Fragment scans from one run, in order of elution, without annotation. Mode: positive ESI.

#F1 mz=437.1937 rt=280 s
-----
(93.0701, 8);
(105.0737, 8);
(120.9955, 8);
(157.0193, 7);
(168.0504, 9);
(181.1202, 7);
(195.1308, 9);
(199.0397, 7);
(205.0827, 8);
(255.1003, 7);
(275.1557, 7);
(280.1314, 10);
(291.9085, 8);
(301.8740, 8);
(327.1484, 7);
(337.1742, 10);
(341.0372, 7);
(350.6717, 8);
(353.0686, 8);
(355.0084, 7);
(371.0790, 10);
(373.1984, 8);
(379.6936, 9);
(383.6675, 8);
(393.2940, 7);
(399.2051, 7);
(399.3443, 8);
(401.2198, 8);
(401.2955, 11);
(404.1033, 8);
(407.1899, 8);
(411.1918, 8);
(434.3250, 8);
(435.2343, 7);
(435.2863, 8);
(437.1934, 100)
-----

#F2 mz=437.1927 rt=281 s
-----
(113.0561, 9);
(135.0863, 12);
(143.0706, 15);
(144.0459, 9);
(147.9610, 9);
(151.0101, 9);
(155.1048, 10);
(158.0385, 10);
(181.1263, 9);
(195.0836, 10);
(220.9315, 11);
(240.1101, 11);
(262.1258, 10);
(269.1094, 9);
(288.1767, 12);
(301.1817, 9);
(303.1149, 9);
(306.8429, 10);
(312.0666, 10);
(321.1573, 11);
(333.1554, 10);
(339.0995, 9);
(347.2996, 10);
(371.1981, 13);
(372.8719, 12);
(379.1743, 12);
(395.2030, 10);
(396.3948, 13);
(401.4393, 10);
(404.2956, 9);
(414.1841, 11);
(415.0027, 9);
(416.1487, 9);
(428.1198, 11);
(435.3748, 9);
(437.1928, 100)
-----

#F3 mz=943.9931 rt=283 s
-----
(223.1142, 4);
(249.1465, 4);
(276.1252, 4);
(280.0983, 4);
(330.3604, 4);
(357.1268, 4);
(358.2334, 3);
(382.0320, 4);
(437.1902, 4);
(446.9529, 5);
(527.0700, 5);
(558.2513, 4);
(594.9121, 4);
(598.9043, 4);
(628.7299, 4);
(659.2240, 4);
(677.2205, 4);
(696.0369, 5);
(707.3351, 4);
(765.1022, 5);
(771.7007, 4);
(773.9416, 4);
(776.2023, 4);
(811.6653, 4);
(821.7784, 6);
(824.3422, 4);
(841.2744, 4);
(866.9368, 5);
(875.6963, 5);
(885.3643, 5);
(895.7048, 4);
(900.8587, 4);
(930.8293, 4);
(933.5031, 4);
(941.4617, 4);
(943.9943, 100)
-----

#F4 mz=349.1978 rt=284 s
-----
(109.0689, 6);
(130.0746, 7);
(133.0927, 6);
(137.0201, 8);
(148.0870, 7);
(160.0894, 8);
(169.0945, 6);
(186.9528, 8);
(189.1226, 8);
(191.1067, 14);
(204.0751, 8);
(219.0747, 7);
(221.1209, 10);
(235.1308, 6);
(240.1965, 6);
(243.0986, 6);
(249.0461, 7);
(249.1435, 6);
(269.1813, 7);
(271.1310, 6);
(275.0614, 8);
(277.0853, 11);
(281.9133, 7);
(287.1337, 6);
(288.9240, 6);
(291.0592, 6);
(291.0932, 6);
(292.1264, 7);
(297.0832, 6);
(299.2036, 6);
(306.0729, 6);
(308.1552, 9);
(310.1324, 6);
(315.7269, 7);
(326.9939, 7);
(349.1989, 100)
-----

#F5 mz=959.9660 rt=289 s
-----
(107.9700, 7);
(172.0630, 7);
(279.1331, 8);
(288.1125, 6);
(305.0674, 8);
(345.1442, 6);
(375.0695, 6);
(379.3642, 8);
(393.2152, 7);
(399.9652, 6);
(408.1988, 7);
(437.0237, 7);
(455.8584, 6);
(560.2093, 6);
(579.0720, 6);
(604.2350, 6);
(653.1620, 6);
(663.3646, 7);
(684.8766, 6);
(721.4481, 8);
(723.2882, 7);
(749.7325, 6);
(765.9173, 7);
(774.4510, 6);
(777.6725, 6);
(779.9553, 6);
(781.1397, 8);
(793.6217, 7);
(798.8672, 6);
(810.9510, 8);
(817.9659, 8);
(823.9937, 7);
(830.3934, 6);
(846.3216, 9);
(870.8617, 8);
(959.9621, 100)
-----

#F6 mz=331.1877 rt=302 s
-----
(108.0942, 17);
(109.0648, 11);
(135.0408, 11);
(145.0983, 11);
(159.0862, 11);
(162.0596, 11);
(164.0792, 18);
(165.0018, 14);
(172.0447, 10);
(173.0899, 26);
(175.1100, 11);
(177.0591, 10);
(177.0936, 11);
(183.1139, 11);
(188.1194, 11);
(199.0567, 11);
(203.0652, 11);
(204.1132, 36);
(213.1221, 21);
(214.9144, 10);
(222.1178, 10);
(232.9385, 10);
(243.1265, 11);
(245.1174, 69);
(246.1154, 13);
(272.2102, 12);
(280.1683, 12);
(283.1299, 17);
(285.1465, 39);
(287.2012, 12);
(289.1879, 11);
(311.1567, 11);
(314.1763, 11);
(321.9818, 13);
(329.1650, 26);
(331.1831, 100)
-----

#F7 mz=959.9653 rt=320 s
-----
(107.9618, 6);
(158.9532, 6);
(307.1219, 6);
(351.8321, 9);
(414.0991, 6);
(467.7830, 6);
(484.2618, 6);
(497.2641, 6);
(514.1867, 6);
(541.9880, 7);
(577.7654, 6);
(590.0967, 6);
(674.2303, 6);
(693.4246, 7);
(718.7831, 7);
(736.1974, 7);
(762.3743, 6);
(765.7468, 7);
(777.9613, 6);
(785.8642, 10);
(800.7081, 9);
(864.6706, 6);
(867.1714, 7);
(877.3583, 8);
(882.2523, 6);
(882.5125, 6);
(891.1838, 6);
(899.4796, 7);
(906.4711, 5);
(911.0671, 6);
(925.2394, 14);
(928.8875, 6);
(930.9693, 8);
(948.5247, 5);
(957.4746, 6);
(959.9648, 100)
-----

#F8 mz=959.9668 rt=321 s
-----
(161.0830, 6);
(217.0965, 6);
(230.9227, 5);
(257.1133, 5);
(365.2249, 5);
(435.3983, 7);
(481.1874, 5);
(489.8708, 6);
(489.9016, 6);
(548.7411, 6);
(578.8228, 6);
(644.0684, 5);
(713.3344, 6);
(725.4790, 6);
(734.6641, 7);
(744.3523, 5);
(751.8101, 6);
(766.6719, 5);
(775.1989, 5);
(800.7415, 5);
(820.8828, 5);
(826.0515, 6);
(834.8153, 7);
(834.9648, 5);
(838.1828, 5);
(842.2155, 6);
(842.9434, 6);
(857.9237, 5);
(863.6404, 6);
(868.9361, 5);
(883.6298, 5);
(896.8904, 8);
(916.8972, 5);
(928.7596, 6);
(950.0674, 6);
(959.9658, 100)
-----

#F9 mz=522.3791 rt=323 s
-----
(94.9788, 3);
(133.1064, 3);
(167.0379, 4);
(219.1010, 5);
(236.1487, 29);
(237.1490, 4);
(253.0730, 3);
(256.9665, 4);
(257.2473, 6);
(281.1217, 3);
(299.1690, 3);
(341.0998, 4);
(376.1726, 3);
(391.1419, 4);
(392.2212, 4);
(396.4897, 4);
(410.4335, 3);
(423.1676, 4);
(433.5024, 5);
(438.6645, 4);
(452.8080, 4);
(480.4844, 4);
(480.9757, 7);
(488.4796, 3);
(498.4905, 17);
(498.9895, 5);
(505.3518, 3);
(507.4979, 6);
(507.9889, 6);
(508.4976, 4);
(509.0003, 4);
(509.9966, 4);
(519.0176, 3);
(519.2897, 4);
(520.3589, 8);
(522.3767, 100)
-----

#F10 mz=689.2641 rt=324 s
-----
(199.9927, 7);
(230.0011, 8);
(240.2764, 8);
(249.1400, 8);
(252.1082, 8);
(278.1462, 6);
(295.2081, 6);
(353.3378, 6);
(385.1893, 8);
(396.2003, 7);
(397.2072, 7);
(403.1196, 6);
(423.2124, 10);
(446.0610, 6);
(451.1998, 6);
(458.1599, 7);
(476.4097, 6);
(507.2594, 7);
(514.9672, 6);
(518.2741, 7);
(530.2271, 7);
(550.1871, 8);
(553.1181, 7);
(567.1361, 7);
(584.2701, 6);
(593.3010, 7);
(615.0291, 8);
(625.3504, 11);
(629.2500, 7);
(652.2768, 8);
(658.2019, 6);
(658.4419, 8);
(673.4391, 8);
(680.2482, 8);
(687.4102, 7);
(689.2625, 100)
-----

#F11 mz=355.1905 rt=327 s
-----
(103.9830, 4);
(109.1042, 6);
(133.0972, 4);
(134.0680, 4);
(149.0554, 3);
(171.1113, 4);
(174.0606, 5);
(201.1174, 4);
(212.9173, 4);
(225.0745, 4);
(227.0915, 5);
(232.1492, 6);
(232.9231, 4);
(261.1212, 7);
(261.1824, 4);
(263.0932, 5);
(263.1707, 4);
(265.1731, 5);
(267.1270, 4);
(277.2110, 4);
(278.1761, 5);
(279.1995, 4);
(297.1344, 5);
(299.1965, 4);
(325.1827, 17);
(326.1772, 8);
(327.1679, 4);
(331.2000, 4);
(335.1708, 5);
(341.1438, 4);
(353.2507, 3);
(355.1917, 100)
-----

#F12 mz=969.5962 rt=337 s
-----
(221.0787, 15);
(222.0927, 10);
(223.0622, 10);
(228.0752, 10);
(229.0716, 11);
(241.0705, 13);
(245.0949, 15);
(251.0947, 23);
(259.0787, 14);
(267.1019, 15);
(269.1049, 29);
(291.1263, 41);
(307.1742, 10);
(309.1370, 31);
(325.1358, 12);
(331.1576, 66);
(332.1498, 22);
(349.1672, 100);
(350.1717, 18);
(353.1623, 13);
(355.1813, 20);
(367.1736, 38);
(395.1730, 12);
(423.2071, 12);
(435.2116, 12);
(463.2402, 13);
(477.0316, 10);
(503.2690, 15);
(515.2668, 11);
(543.2902, 21);
(544.2884, 10);
(583.3289, 11);
(641.3671, 33);
(642.3547, 12);
(659.3734, 15);
(660.3770, 10)
-----

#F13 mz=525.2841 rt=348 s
-----
(118.0668, 7);
(133.9829, 6);
(135.0632, 7);
(151.0836, 5);
(218.0802, 5);
(236.1514, 5);
(238.1590, 7);
(248.1299, 6);
(281.1187, 5);
(352.6877, 6);
(383.2081, 5);
(406.9697, 6);
(408.2354, 7);
(421.2383, 5);
(423.2091, 6);
(435.2546, 18);
(437.2315, 6);
(438.2389, 5);
(440.1586, 7);
(451.2471, 8);
(452.2793, 9);
(462.8289, 7);
(463.2846, 7);
(476.9493, 6);
(480.2890, 6);
(481.2448, 5);
(495.2698, 7);
(496.2697, 12);
(499.5082, 5);
(500.4918, 5);
(507.2699, 17);
(522.3583, 5);
(522.5910, 5);
(523.3799, 6);
(523.5975, 6);
(525.2838, 100)
-----

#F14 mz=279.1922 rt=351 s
-----
(92.0610, 4);
(97.0676, 5);
(107.0857, 4);
(109.0984, 12);
(110.1065, 5);
(112.0447, 5);
(121.1015, 4);
(123.1100, 4);
(138.1383, 5);
(145.1061, 6);
(147.0112, 4);
(156.0333, 5);
(165.0530, 5);
(175.1416, 4);
(182.9526, 5);
(186.1319, 4);
(187.1461, 4);
(197.1518, 4);
(198.9360, 4);
(203.0982, 4);
(217.1963, 4);
(227.1820, 4);
(232.1251, 5);
(235.0575, 4);
(244.1423, 4);
(249.1780, 4);
(251.0004, 4);
(252.7535, 4);
(253.1429, 4);
(261.2147, 5);
(263.1192, 4);
(275.2034, 5);
(277.1237, 4);
(277.1684, 12);
(277.2155, 28);
(279.1922, 100)
-----

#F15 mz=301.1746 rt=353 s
-----
(65.9300, 4);
(91.0536, 4);
(97.0637, 5);
(117.0675, 9);
(129.0694, 6);
(131.0844, 9);
(141.0704, 5);
(143.0849, 4);
(145.1022, 8);
(147.1222, 5);
(157.0643, 5);
(161.1311, 9);
(169.1022, 5);
(170.1105, 4);
(173.1308, 4);
(175.1496, 5);
(193.0624, 5);
(199.1129, 7);
(207.0714, 6);
(212.1167, 5);
(213.1731, 6);
(221.1505, 5);
(238.9335, 5);
(248.1455, 4);
(255.1756, 7);
(255.1990, 4);
(258.2924, 4);
(260.1221, 4);
(273.1819, 6);
(280.8950, 4);
(281.1386, 8);
(284.2272, 4);
(295.1535, 4);
(299.1598, 9);
(299.1980, 12);
(301.1747, 100)
-----

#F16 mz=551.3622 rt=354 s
-----
(177.1299, 1);
(189.1673, 1);
(235.1352, 1);
(251.1330, 2);
(263.1314, 28);
(264.1348, 5);
(265.1452, 2);
(269.1404, 2);
(275.1987, 2);
(279.1892, 1);
(281.1413, 24);
(282.1442, 3);
(283.1543, 1);
(291.1907, 1);
(293.2073, 2);
(295.1581, 36);
(296.1621, 9);
(296.2091, 1);
(297.1632, 1);
(299.1513, 8);
(300.1565, 2);
(301.1404, 1);
(301.1714, 2);
(304.2476, 1);
(313.1679, 42);
(314.1708, 7);
(315.1768, 1);
(317.1585, 2);
(322.1604, 1);
(331.1779, 11);
(332.1804, 3);
(336.1825, 1);
(519.3399, 1);
(523.3596, 1);
(537.3763, 1);
(551.3612, 100)
-----

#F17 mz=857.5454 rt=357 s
-----
(249.0806, 3);
(256.1378, 4);
(295.1552, 10);
(301.1732, 100);
(302.1777, 24);
(303.1801, 4);
(310.1359, 3);
(312.0843, 4);
(313.1681, 7);
(317.1573, 3);
(321.2537, 3);
(331.1588, 11);
(349.1691, 12);
(426.3058, 3);
(465.2467, 6);
(467.2636, 4);
(480.2625, 4);
(508.3229, 3);
(551.3573, 14);
(552.3666, 5);
(569.3524, 3);
(569.3856, 4);
(573.3438, 4);
(577.3237, 4);
(579.3605, 18);
(580.3596, 6);
(581.3642, 4);
(587.3651, 9);
(588.3652, 3);
(601.2776, 6);
(605.3746, 5);
(606.3826, 4);
(718.4097, 3);
(729.8389, 4);
(854.5407, 4);
(857.5471, 54)
-----

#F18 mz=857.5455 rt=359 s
-----
(169.0582, 7);
(174.1396, 7);
(180.8344, 7);
(215.0487, 7);
(230.0828, 7);
(232.1100, 8);
(253.1112, 7);
(280.2016, 7);
(295.1529, 10);
(296.1598, 9);
(301.1742, 100);
(302.1806, 11);
(302.2339, 8);
(303.1752, 12);
(312.1722, 13);
(313.1666, 19);
(327.1559, 7);
(331.1750, 10);
(349.1716, 8);
(349.3650, 7);
(384.1319, 7);
(465.2509, 7);
(507.2939, 10);
(508.3139, 9);
(551.3574, 29);
(552.3597, 14);
(574.3398, 7);
(579.3540, 9);
(580.0928, 7);
(580.3949, 7);
(583.2561, 8);
(587.3538, 11);
(587.3900, 8);
(588.3583, 9);
(605.3755, 11);
(857.5478, 38)
-----

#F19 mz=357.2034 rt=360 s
-----
(191.0666, 8);
(213.1230, 4);
(231.0977, 9);
(279.1933, 100);
(280.1944, 12);
(339.1894, 2);
(355.2466, 2);
(357.2015, 8)
-----

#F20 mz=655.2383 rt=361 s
-----
(125.0596, 10);
(161.0705, 11);
(171.1114, 9);
(179.1256, 9);
(181.0995, 10);
(295.1653, 12);
(301.1792, 23);
(314.2081, 11);
(358.2114, 17);
(384.0890, 11);
(390.1509, 10);
(401.6867, 10);
(453.1345, 10);
(454.7162, 10);
(476.3060, 10);
(478.2496, 10);
(516.1202, 10);
(523.1887, 16);
(533.1374, 13);
(538.2183, 10);
(539.2361, 20);
(544.6974, 10);
(547.8001, 10);
(549.2219, 10);
(551.2404, 11);
(552.2298, 16);
(553.2139, 29);
(568.2242, 11);
(573.3268, 10);
(574.0542, 10);
(616.2317, 11);
(637.3182, 10);
(653.2256, 34);
(653.3141, 10);
(653.3682, 12);
(655.2360, 100)
-----

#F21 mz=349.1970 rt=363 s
-----
(131.0867, 7);
(143.0802, 7);
(151.1545, 11);
(153.0077, 10);
(166.0980, 8);
(184.9879, 8);
(187.0047, 7);
(200.0212, 9);
(203.1494, 7);
(207.0944, 8);
(219.1485, 10);
(231.1166, 8);
(263.1323, 9);
(299.8961, 9);
(305.1545, 8);
(334.1518, 9);
(347.2118, 5);
(347.2498, 11);
(349.1981, 100)
-----

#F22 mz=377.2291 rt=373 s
-----
(99.0820, 4);
(110.0356, 4);
(115.0542, 4);
(140.0679, 4);
(162.9832, 3);
(173.0199, 7);
(187.0734, 4);
(192.1068, 3);
(233.1056, 4);
(235.1278, 7);
(251.1581, 4);
(252.3139, 4);
(259.2113, 5);
(265.2122, 4);
(277.2177, 5);
(279.1332, 4);
(279.1924, 23);
(289.1796, 4);
(292.9059, 3);
(298.9420, 3);
(301.1745, 18);
(306.2366, 4);
(319.1062, 4);
(319.1824, 4);
(325.1790, 5);
(329.1688, 5);
(336.2494, 6);
(342.2073, 5);
(344.2641, 13);
(345.6918, 4);
(348.2573, 4);
(353.1699, 4);
(357.2036, 4);
(375.2134, 12);
(375.2540, 5);
(377.2268, 100)
-----

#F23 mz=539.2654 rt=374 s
-----
(227.9473, 9);
(258.0494, 9);
(290.2110, 8);
(334.1371, 7);
(377.1386, 7);
(388.1916, 8);
(409.2485, 9);
(424.2101, 7);
(435.2298, 8);
(437.2902, 9);
(438.2426, 12);
(439.7868, 8);
(441.2447, 8);
(448.2353, 8);
(450.9383, 8);
(451.2060, 8);
(455.9265, 8);
(480.4788, 24);
(482.2623, 7);
(489.4873, 18);
(498.4957, 14);
(498.9810, 13);
(500.1131, 8);
(500.9749, 8);
(507.5028, 25);
(508.0089, 9);
(509.2448, 12);
(509.2971, 8);
(510.0475, 9);
(510.2184, 11);
(511.2663, 11);
(519.5016, 7);
(521.5240, 8);
(522.2833, 9);
(537.2679, 13);
(539.2637, 100)
-----

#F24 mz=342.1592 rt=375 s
-----
(91.1049, 5);
(119.0854, 4);
(137.0924, 4);
(147.1174, 3);
(149.1376, 5);
(165.1272, 3);
(171.0464, 4);
(183.1220, 4);
(187.1462, 4);
(205.1228, 5);
(209.1588, 4);
(212.1196, 3);
(222.1343, 5);
(228.9040, 4);
(231.1256, 4);
(233.1482, 5);
(234.1217, 4);
(243.1483, 5);
(245.1542, 4);
(263.1369, 4);
(265.0081, 3);
(277.1649, 3);
(281.1548, 5);
(287.1372, 4);
(289.1034, 3);
(295.1175, 4);
(295.1619, 6);
(299.1597, 4);
(300.2857, 3);
(305.1694, 3);
(312.1019, 5);
(313.1718, 3);
(319.1845, 4);
(327.9124, 4);
(338.8505, 4);
(342.1576, 100)
-----

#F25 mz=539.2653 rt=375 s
-----
(116.0726, 8);
(160.0768, 11);
(177.1122, 7);
(205.1627, 8);
(248.2114, 7);
(250.1436, 8);
(256.2908, 8);
(311.1006, 8);
(342.1679, 8);
(423.2140, 9);
(429.1997, 9);
(436.2159, 11);
(439.2497, 18);
(441.1403, 8);
(442.0563, 8);
(451.2083, 11);
(479.0161, 8);
(479.1990, 8);
(480.4696, 16);
(483.2464, 8);
(489.4886, 10);
(493.1497, 10);
(498.4859, 9);
(498.6588, 9);
(498.9975, 10);
(507.4956, 22);
(508.2419, 9);
(509.2606, 8);
(511.0100, 8);
(511.2643, 11);
(512.2742, 10);
(522.2562, 7);
(528.4877, 9);
(537.3369, 11);
(537.7152, 7);
(539.2635, 100)
-----

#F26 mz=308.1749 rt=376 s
-----
(105.0717, 12);
(109.0253, 7);
(113.0985, 7);
(131.0958, 11);
(172.0996, 9);
(179.0963, 6);
(185.1259, 8);
(189.1171, 7);
(193.0348, 6);
(193.1592, 7);
(213.0976, 6);
(214.9874, 7);
(222.1402, 7);
(237.0727, 6);
(247.0650, 12);
(248.1204, 7);
(263.1612, 7);
(289.1135, 6);
(306.2006, 7);
(308.1752, 100)
-----

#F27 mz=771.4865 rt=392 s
-----
(120.0865, 7);
(135.0747, 8);
(145.1085, 9);
(200.9370, 7);
(211.0860, 9);
(213.1615, 8);
(257.1709, 9);
(281.0919, 7);
(331.0844, 8);
(361.2536, 9);
(362.1204, 9);
(380.2565, 8);
(389.2590, 8);
(409.2210, 8);
(410.2282, 9);
(415.2299, 10);
(425.2380, 7);
(477.2186, 9);
(495.3487, 8);
(501.2933, 8);
(502.7203, 8);
(505.2538, 9);
(505.5759, 9);
(509.0681, 8);
(539.0775, 11);
(566.9093, 8);
(653.3302, 7);
(663.2419, 7);
(668.5936, 9);
(670.8754, 7);
(693.9908, 9);
(705.3465, 8);
(726.0424, 8);
(729.3229, 10);
(730.9308, 9);
(771.4800, 100)
-----

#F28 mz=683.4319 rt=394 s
-----
(109.0295, 9);
(119.0875, 11);
(131.0844, 8);
(153.1233, 7);
(156.1104, 8);
(186.9964, 8);
(227.0378, 7);
(227.1818, 9);
(230.0436, 8);
(246.1212, 7);
(254.1636, 9);
(280.1317, 7);
(290.1059, 8);
(299.0970, 7);
(301.1460, 8);
(315.1896, 8);
(335.1165, 8);
(361.1742, 7);
(374.2376, 8);
(386.8361, 9);
(391.2131, 7);
(393.1286, 7);
(401.9102, 8);
(409.2369, 8);
(480.2103, 7);
(493.2867, 8);
(518.7280, 7);
(524.8154, 7);
(528.7028, 7);
(544.7021, 8);
(560.7656, 8);
(616.4244, 9);
(638.2481, 7);
(674.8094, 8);
(681.2877, 7);
(683.4335, 100)
-----

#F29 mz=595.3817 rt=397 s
-----
(97.0637, 9);
(131.0184, 10);
(135.0817, 11);
(149.0915, 9);
(152.1546, 11);
(205.0231, 9);
(207.1001, 8);
(209.0956, 7);
(212.1400, 9);
(214.1218, 8);
(257.1360, 8);
(259.1103, 9);
(279.1908, 16);
(280.1965, 9);
(280.9085, 8);
(313.2669, 8);
(319.2272, 8);
(336.1230, 9);
(337.2661, 11);
(341.2023, 8);
(357.1722, 14);
(363.1780, 10);
(378.2179, 8);
(381.1693, 8);
(393.1603, 9);
(397.3031, 9);
(420.3070, 13);
(435.2700, 14);
(488.1900, 9);
(499.6861, 8);
(526.1717, 8);
(553.3110, 9);
(565.2569, 12);
(588.2516, 9);
(593.4474, 11);
(595.3802, 100)
-----

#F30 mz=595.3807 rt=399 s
-----
(137.0644, 6);
(142.0678, 6);
(151.1129, 6);
(174.1606, 6);
(189.1390, 6);
(193.0873, 6);
(199.0932, 6);
(245.1074, 6);
(257.0975, 9);
(258.1038, 6);
(275.1275, 8);
(279.1881, 26);
(288.1498, 6);
(297.1313, 6);
(313.1717, 7);
(315.1931, 6);
(319.2200, 6);
(336.1848, 6);
(337.2340, 6);
(338.2470, 6);
(353.4093, 7);
(369.1304, 6);
(392.1623, 6);
(395.2150, 5);
(433.1174, 7);
(441.8763, 6);
(498.3965, 7);
(510.2543, 6);
(531.2502, 6);
(535.1107, 6);
(545.4456, 6);
(548.1356, 7);
(555.2178, 7);
(593.3277, 6);
(593.3842, 6);
(595.3804, 100)
-----

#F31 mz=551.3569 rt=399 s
-----
(45.9866, 6);
(105.0738, 6);
(112.0511, 5);
(156.0747, 11);
(199.0961, 5);
(226.9478, 6);
(235.0270, 5);
(235.1552, 6);
(256.3067, 6);
(279.1864, 5);
(301.1415, 5);
(307.1289, 5);
(318.1718, 5);
(332.2552, 6);
(337.2390, 5);
(354.1954, 6);
(409.2411, 6);
(414.9663, 6);
(419.1243, 6);
(437.2038, 5);
(451.1686, 5);
(452.2204, 8);
(453.2202, 8);
(453.2997, 5);
(465.1952, 7);
(465.2381, 14);
(481.2247, 6);
(481.2673, 5);
(508.2509, 5);
(509.2517, 6);
(510.9739, 5);
(524.2095, 5);
(525.2558, 5);
(527.5135, 5);
(536.9954, 7);
(551.3555, 100)
-----

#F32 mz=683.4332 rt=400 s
-----
(119.0853, 1);
(121.0590, 1);
(161.0932, 1);
(183.0923, 1);
(198.0023, 1);
(207.1487, 1);
(222.0393, 1);
(226.1180, 1);
(227.1217, 1);
(233.1086, 1);
(249.2188, 1);
(261.0796, 1);
(289.0829, 1);
(334.2607, 1);
(338.2515, 1);
(340.1926, 1);
(359.2126, 2);
(363.2215, 2);
(366.1156, 1);
(366.2603, 2);
(373.2871, 2);
(375.2487, 2);
(377.2360, 1);
(407.2424, 1);
(450.2157, 1);
(464.2597, 1);
(476.7794, 1);
(508.8075, 1);
(568.0803, 1);
(570.2692, 1);
(598.3411, 1);
(630.5579, 1);
(672.0408, 1);
(679.4704, 2);
(680.4829, 1);
(683.4321, 100)
-----

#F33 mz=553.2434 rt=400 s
-----
(176.1519, 5);
(186.8195, 5);
(188.1084, 5);
(199.0960, 9);
(212.0065, 4);
(215.0837, 5);
(242.2862, 5);
(245.1354, 5);
(265.1149, 5);
(301.1380, 8);
(303.1480, 5);
(308.1552, 4);
(333.2063, 5);
(355.1324, 4);
(360.9471, 5);
(369.1877, 4);
(380.6679, 5);
(437.1677, 4);
(452.2459, 5);
(453.2266, 12);
(459.2856, 5);
(465.1878, 4);
(466.2198, 9);
(476.7447, 5);
(479.2159, 5);
(481.2546, 10);
(509.2476, 6);
(518.2474, 6);
(525.2481, 14);
(526.2623, 7);
(528.4921, 4);
(551.2723, 14);
(551.3542, 49);
(551.4712, 5);
(551.5045, 5);
(553.2438, 100)
-----

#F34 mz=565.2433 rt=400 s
-----
(199.0848, 9);
(201.1006, 10);
(205.1217, 16);
(206.1263, 8);
(227.1097, 8);
(232.0129, 8);
(286.1464, 8);
(288.1531, 7);
(293.2057, 7);
(336.9844, 7);
(357.1795, 7);
(359.1909, 7);
(383.1923, 9);
(387.1256, 7);
(397.2234, 7);
(399.1894, 8);
(452.2408, 8);
(460.2331, 7);
(489.2456, 8);
(498.4764, 7);
(506.2248, 10);
(507.1984, 9);
(513.1130, 9);
(519.9751, 9);
(521.1331, 7);
(521.2148, 17);
(522.2256, 11);
(522.4561, 8);
(523.2283, 13);
(531.3006, 8);
(533.7164, 8);
(550.2178, 36);
(551.2319, 13);
(562.2372, 11);
(563.2318, 8);
(565.2408, 100)
-----

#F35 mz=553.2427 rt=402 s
-----
(111.0400, 6);
(115.9568, 3);
(134.1118, 3);
(139.0756, 4);
(154.1125, 3);
(171.0679, 4);
(183.0061, 4);
(199.0895, 6);
(253.0763, 3);
(263.1224, 3);
(303.0510, 4);
(303.1421, 3);
(304.0809, 3);
(331.1857, 6);
(400.0369, 3);
(435.2131, 7);
(441.2446, 3);
(452.2241, 5);
(453.2283, 12);
(454.2404, 4);
(459.9641, 3);
(465.1888, 8);
(465.2435, 3);
(466.1887, 4);
(478.2234, 3);
(479.2119, 7);
(509.2540, 7);
(510.2467, 4);
(511.2744, 5);
(524.2016, 7);
(525.1983, 5);
(525.2423, 12);
(526.2499, 4);
(545.5151, 4);
(551.3524, 70);
(553.2433, 100)
-----

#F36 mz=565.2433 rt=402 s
-----
(139.0029, 5);
(161.0553, 4);
(214.1797, 4);
(235.0972, 4);
(257.1358, 5);
(258.1197, 5);
(269.9197, 5);
(277.1416, 5);
(304.1573, 4);
(463.2058, 7);
(464.2174, 6);
(478.2360, 6);
(479.2511, 4);
(492.2644, 6);
(493.2157, 7);
(493.2668, 6);
(504.2236, 4);
(507.2282, 5);
(519.2443, 7);
(520.2128, 6);
(521.2188, 16);
(522.2229, 9);
(523.2255, 7);
(536.2371, 5);
(537.2529, 9);
(545.4733, 4);
(547.2311, 9);
(549.2374, 5);
(549.3636, 7);
(550.2209, 19);
(550.4491, 6);
(551.2249, 14);
(552.2221, 9);
(562.2322, 5);
(563.2338, 7);
(565.2440, 100)
-----

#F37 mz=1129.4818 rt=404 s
-----
(174.0897, 6);
(202.0926, 6);
(357.2023, 5);
(358.2112, 7);
(361.1629, 7);
(371.2099, 5);
(394.2029, 6);
(401.2283, 7);
(443.2456, 6);
(473.1449, 5);
(514.1779, 5);
(520.1934, 5);
(550.2394, 5);
(565.2440, 100);
(566.2457, 32);
(567.0233, 8);
(567.2474, 18);
(568.2087, 7);
(571.2159, 5);
(657.3556, 5);
(669.9842, 6);
(678.4233, 6);
(719.7336, 7);
(860.5558, 7);
(879.9015, 6);
(932.5980, 7);
(969.1689, 6);
(1038.6205, 6);
(1050.3660, 5);
(1112.6251, 6);
(1129.4916, 9)
-----

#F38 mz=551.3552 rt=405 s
-----
(100.1130, 2);
(112.0512, 2);
(129.0371, 2);
(137.0878, 2);
(142.0633, 2);
(145.0655, 1);
(156.0757, 1);
(171.0639, 3);
(172.0684, 2);
(180.1474, 2);
(186.0832, 1);
(199.0991, 2);
(202.1096, 2);
(207.1690, 2);
(211.1093, 1);
(214.1130, 2);
(215.0883, 2);
(221.0856, 2);
(236.1300, 3);
(243.1218, 2);
(288.1534, 2);
(293.9085, 2);
(296.1614, 2);
(335.2588, 2);
(349.2054, 1);
(425.2102, 2);
(453.2191, 2);
(454.2262, 2);
(465.2446, 6);
(479.2461, 2);
(482.2671, 2);
(507.2495, 1);
(531.3929, 1);
(537.2495, 2);
(549.2560, 1);
(551.3540, 100)
-----

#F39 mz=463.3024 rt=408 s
-----
(111.0442, 3);
(127.0416, 2);
(134.0980, 2);
(156.0756, 3);
(167.0354, 3);
(178.9977, 2);
(180.9950, 3);
(181.0379, 3);
(186.0861, 3);
(187.0862, 2);
(192.0515, 3);
(199.0904, 3);
(200.0942, 3);
(203.0443, 2);
(213.0918, 3);
(219.0941, 3);
(248.0890, 3);
(277.1151, 3);
(278.2128, 2);
(319.1168, 3);
(337.1677, 3);
(357.1983, 2);
(364.9930, 3);
(365.1984, 3);
(377.1926, 2);
(382.3979, 3);
(392.2096, 3);
(403.2398, 2);
(415.1811, 2);
(415.2176, 3);
(419.1838, 4);
(419.2343, 3);
(460.3945, 7);
(461.0661, 2);
(461.3951, 3);
(463.3016, 100)
-----

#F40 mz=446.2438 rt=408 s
-----
(123.0424, 6);
(170.9917, 6);
(175.0732, 6);
(204.1120, 6);
(205.0771, 7);
(209.0609, 9);
(214.0545, 7);
(215.1012, 7);
(235.1277, 6);
(241.0733, 6);
(245.1184, 8);
(260.2024, 11);
(284.1668, 8);
(287.1472, 6);
(307.1568, 8);
(312.1686, 6);
(320.2057, 7);
(321.1537, 7);
(322.1032, 8);
(323.2258, 7);
(346.2285, 8);
(359.1858, 11);
(359.2513, 7);
(368.2666, 7);
(380.1865, 7);
(381.1379, 6);
(383.0403, 9);
(383.1533, 10);
(395.2703, 6);
(410.2500, 7);
(423.2047, 7);
(426.2523, 8);
(427.1856, 8);
(444.2578, 6);
(444.3312, 7);
(446.2419, 100)
-----

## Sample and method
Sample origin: Cyanobacteria
MS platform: maXis
Preparation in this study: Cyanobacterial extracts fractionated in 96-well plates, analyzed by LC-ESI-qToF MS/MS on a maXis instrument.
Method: LC-ESI-qToF MS/MS, maXis
Title: Cyanobacteria
